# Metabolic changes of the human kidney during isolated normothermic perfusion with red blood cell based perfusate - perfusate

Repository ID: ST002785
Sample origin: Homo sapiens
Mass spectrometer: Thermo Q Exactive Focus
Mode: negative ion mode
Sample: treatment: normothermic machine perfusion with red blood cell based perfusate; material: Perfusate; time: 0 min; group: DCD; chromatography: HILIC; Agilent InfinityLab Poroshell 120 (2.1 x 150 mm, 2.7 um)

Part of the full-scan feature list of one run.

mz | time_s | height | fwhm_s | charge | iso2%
89.024 | 100 | 4.8e5 | 32 | - | -
159.102 | 102 | 6.1e7 | 8 | 1 | -
241.106 | 102 | 3.1e5 | 7 | 1 | -
132.868 | 104 | 6.6e5 | 12 | - | -
134.865 | 104 | 4.0e5 | 10 | - | -
189.861 | 106 | 4.8e5 | 8 | - | -
191.858 | 106 | 3.7e5 | 8 | - | -
134.895 | 107 | 1.2e7 | 12 | - | -
136.892 | 107 | 3.5e6 | 11 | - | -
146.966 | 109 | 1.5e6 | 25 | - | -
391.040 | 111 | 6.5e5 | 11 | 1 | 4
132.900 | 112 | 6.9e5 | 11 | - | -
135.895 | 112 | 1.3e6 | 12 | - | -
389.044 | 113 | 1.8e6 | 11 | - | -
117.004 | 114 | 4.3e5 | 92 | - | -
115.007 | 114 | 1.3e6 | 21 | - | -
182.093 | 115 | 7.2e5 | 13 | 1 | -
172.958 | 115 | 3.8e5 | 8 | - | -
130.944 | 116 | 1.5e6 | 8 | - | -
132.923 | 116 | 3.2e5 | 7 | - | -
230.013 | 116 | 9.5e5 | 5 | 1 | 4
115.921 | 116 | 2.2e6 | 8 | 1 | 3
155.002 | 118 | 5.5e6 | 8 | 1 | 3
311.168 | 118 | 4.8e5 | 7 | 1 | -
239.096 | 118 | 1.2e6 | 6 | 1 | -
303.233 | 120 | 6.7e5 | 2 | 1 | -
377.236 | 120 | 6.1e5 | 2 | 1 | -
317.225 | 120 | 4.9e5 | 2 | 1 | 30
121.031 | 120 | 4.8e5 | 8 | - | -
325.184 | 120 | 4.6e5 | 7 | - | -
339.199 | 120 | 3.2e5 | 7 | 1 | -
311.295 | 120 | 3.2e5 | 3 | 1 | -
283.264 | 120 | 2.8e7 | 2 | 1 | 2
281.248 | 120 | 1.1e7 | 2 | 1 | -
279.233 | 120 | 6.0e6 | 2 | 1 | -
165.019 | 120 | 1.3e6 | 12 | - | -
379.252 | 120 | 1.3e6 | 2 | 1 | -
319.240 | 120 | 9.3e5 | 2 | 1 | 31
224.062 | 120 | 7.7e5 | 2 | 2 | -
327.233 | 120 | 4.1e5 | 2 | 1 | -
345.281 | 120 | 3.4e5 | 2 | 1 | -
267.233 | 120 | 3.4e5 | 2 | 1 | -
375.221 | 120 | 3.0e5 | 2 | 1 | -
116.928 | 121 | 1.3e7 | 8 | - | -
135.031 | 121 | 3.1e6 | 8 | - | -
253.217 | 121 | 2.5e6 | 2 | 1 | -
117.929 | 121 | 1.6e6 | 8 | 1 | -
269.248 | 121 | 1.0e6 | 2 | 1 | -
80.917 | 121 | 7.7e5 | 8 | - | -
317.250 | 121 | 6.1e5 | 2 | 1 | -
114.934 | 121 | 6.0e5 | 8 | - | -
277.217 | 121 | 5.4e5 | 2 | 1 | -
118.927 | 121 | 3.8e5 | 8 | - | -
132.954 | 121 | 3.0e5 | 8 | - | -
255.233 | 121 | 5.1e7 | 2 | 1 | 1
87.009 | 121 | 3.6e6 | 8 | 1 | -
351.220 | 121 | 2.5e6 | 2 | 1 | 3
241.217 | 121 | 1.8e6 | 2 | 1 | -
151.051 | 121 | 1.2e6 | 3 | 1 | -
350.359 | 121 | 1.0e6 | 2 | 1 | -
291.209 | 121 | 8.7e5 | 2 | 1 | 30
78.919 | 121 | 7.0e5 | 8 | - | -
315.254 | 121 | 5.4e5 | 2 | 1 | -
278.995 | 121 | 5.2e5 | 2 | - | -
225.007 | 121 | 4.3e5 | 2 | - | -
254.371 | 121 | 2.6e7 | 2 | 1 | 1
253.365 | 121 | 5.6e6 | 2 | - | -
227.202 | 121 | 3.2e6 | 2 | 1 | -
94.981 | 121 | 9.5e5 | 8 | - | -
314.392 | 121 | 7.1e5 | 2 | 1 | 47
252.359 | 121 | 7.0e5 | 2 | - | -
119.947 | 121 | 5.6e5 | 16 | - | -
130.974 | 122 | 1.0e7 | 3 | 1 | 7
322.055 | 122 | 3.8e6 | 4 | 1 | 38
199.170 | 122 | 1.3e6 | 3 | 1 | -
330.919 | 122 | 3.5e5 | 13 | - | -
277.144 | 122 | 1.8e6 | 2 | 1 | -
380.013 | 122 | 3.4e5 | 5 | 1 | 70
171.139 | 123 | 1.9e6 | 3 | 1 | -
157.123 | 123 | 9.2e6 | 3 | 1 | -
129.056 | 124 | 3.6e6 | 5 | 1 | 2
293.176 | 124 | 8.4e5 | 4 | 1 | -
385.093 | 124 | 3.3e5 | 6 | 1 | -
143.108 | 124 | 4.1e8 | 4 | 1 | -
287.223 | 124 | 1.9e6 | 3 | 1 | -
421.070 | 124 | 5.5e5 | 4 | 1 | 44
309.204 | 124 | 3.7e5 | 3 | 1 | -
203.129 | 125 | 2.4e6 | 4 | 1 | -
225.111 | 125 | 1.3e6 | 4 | 1 | -
169.123 | 125 | 9.3e5 | 4 | 1 | -
416.063 | 125 | 8.6e5 | 7 | - | -
389.044 | 126 | 1.1e7 | 6 | 1 | 33
353.067 | 126 | 4.4e6 | 6 | 1 | 4
309.077 | 126 | 8.3e5 | 6 | - | -
226.018 | 126 | 3.3e5 | 6 | - | -
129.092 | 128 | 7.4e5 | 10 | - | -
141.092 | 131 | 8.9e6 | 12 | 1 | -
194.906 | 132 | 1.9e6 | 58 | - | -
187.134 | 136 | 1.6e6 | 19 | 1 | -
115.076 | 138 | 1.9e6 | 21 | 1 | -
